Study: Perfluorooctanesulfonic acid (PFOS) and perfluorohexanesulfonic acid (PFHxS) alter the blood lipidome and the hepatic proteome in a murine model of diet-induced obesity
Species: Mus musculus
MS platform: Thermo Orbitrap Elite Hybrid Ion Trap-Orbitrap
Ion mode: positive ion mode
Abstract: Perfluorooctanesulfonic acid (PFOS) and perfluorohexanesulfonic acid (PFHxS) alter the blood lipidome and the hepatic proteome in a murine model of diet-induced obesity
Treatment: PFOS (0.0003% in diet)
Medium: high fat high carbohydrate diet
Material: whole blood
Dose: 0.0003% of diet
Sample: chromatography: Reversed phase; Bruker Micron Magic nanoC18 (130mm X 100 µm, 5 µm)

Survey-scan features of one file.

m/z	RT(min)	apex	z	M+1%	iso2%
534.254	37.12	4.5e4	1	21	-
517.228	37.12	3.2e4	-	-	-
359.240	37.19	8.1e4	1	12	-
625.246	37.66	5.9e4	1	25	-
760.584	37.70	3.8e4	1	46	-
352.340	38.02	4.3e4	1	16	-
658.413	38.35	3.1e4	2	67	-
702.439	38.39	3.5e4	2	74	-
680.426	38.45	3.3e4	2	73	-
487.092	39.03	3.9e4	1	26	15
577.133	39.23	6.6e4	1	24	-
411.094	39.49	1.0e6	1	36	21
633.150	39.69	3.1e5	1	57	34
628.194	39.74	5.9e4	1	43	22
559.131	40.57	2.6e5	1	45	23
486.113	41.14	1.7e5	-	-	-
487.110	41.19	8.8e4	1	15	-
356.070	41.61	1.8e6	-	-	-
415.037	41.61	4.1e5	1	35	20
358.067	41.61	2.2e5	-	-	-
352.340	41.61	1.4e5	1	11	1
637.304	41.74	3.5e4	1	33	7
475.003	41.79	4.4e4	-	-	-
400.985	41.83	1.2e5	1	24	16
1037.269	42.17	7.0e4	1	97	84
559.131	42.67	3.0e5	1	46	24
634.150	42.90	1.1e5	1	54	-
352.340	43.12	9.8e4	-	-	-
707.168	43.49	2.0e5	1	62	38
702.212	43.49	2.9e4	1	59	35
667.175	43.55	1.1e5	1	50	29
633.149	44.57	3.1e5	1	55	31
963.250	46.20	1.3e6	1	97	87
684.202	46.20	4.9e5	1	53	33
651.144	46.20	4.5e5	1	51	31
1003.241	46.20	2.5e5	1	93	79
668.176	46.20	2.3e5	-	-	-
1111.286	46.20	2.2e5	1	111	105
519.138	46.20	2.1e5	-	-	-
1037.268	46.20	1.8e5	1	95	88
577.125	46.20	1.7e5	-	-	-
998.286	46.20	1.4e5	1	95	75
947.218	46.20	1.0e5	1	89	71
689.157	46.20	8.0e4	1	53	39
1185.305	46.20	7.2e4	1	109	109
537.534	46.20	6.7e4	1	32	6
725.162	46.20	6.5e4	1	68	39
617.117	46.20	5.6e4	1	47	24
1259.324	46.20	5.4e4	1	116	-
521.117	46.20	4.8e4	1	29	20
595.136	46.20	4.8e4	1	44	29
855.204	46.20	4.4e4	1	81	52
521.134	46.20	4.3e4	-	-	-
579.123	46.20	4.1e4	1	33	-
507.100	46.20	3.9e4	-	-	-
818.210	46.20	3.4e4	-	-	-
1151.278	46.20	3.1e4	1	109	106
1077.260	46.20	3.0e4	1	92	71
381.298	46.77	3.3e4	1	20	-
480.205	46.84	3.4e4	-	-	-
495.266	46.91	5.2e4	1	28	-
551.327	46.98	4.8e4	1	36	9
607.390	47.12	1.4e5	1	35	6
445.120	47.26	2.8e6	1	42	22
707.168	47.26	1.5e6	1	63	41
667.175	47.26	5.0e5	1	50	31
651.144	47.26	4.0e5	1	51	32
373.098	47.26	3.8e5	-	-	-
702.212	47.26	2.4e5	1	49	34
361.025	47.26	1.3e5	-	-	-
374.097	47.26	3.9e4	1	11	-
360.027	47.33	1.8e5	1	5	10
685.186	47.33	5.1e4	1	60	38
449.113	47.33	3.6e4	1	17	-
373.104	47.33	3.4e4	-	-	-
577.126	47.47	8.4e5	1	42	25
663.453	47.47	7.6e5	1	39	8
593.157	47.47	3.9e5	1	37	22
764.572	47.47	1.7e5	1	45	-
615.138	47.47	1.1e5	1	44	25
685.434	47.47	4.3e4	1	42	-
505.088	47.47	3.8e4	-	-	-
611.184	47.53	5.8e5	1	52	17
741.194	47.82	7.6e5	1	69	45
781.187	47.82	6.5e5	1	67	49
776.231	47.82	1.8e5	1	62	41
727.161	47.82	5.7e4	-	-	-
894.227	48.24	1.2e5	-	-	-
364.357	48.24	3.6e4	1	25	-
889.232	48.45	2.0e6	1	89	78
929.224	48.45	5.8e5	1	83	66
924.268	48.45	2.4e5	1	82	65
873.200	48.45	1.9e5	1	77	59
895.227	48.45	4.5e4	1	30	9
617.118	49.56	1.2e5	1	40	27
402.982	49.56	4.8e4	-	-	-
402.964	49.63	4.6e4	-	-	-
352.340	49.84	1.0e6	-	-	-
400.985	49.84	3.3e5	1	23	-
369.122	49.84	5.9e4	1	21	-
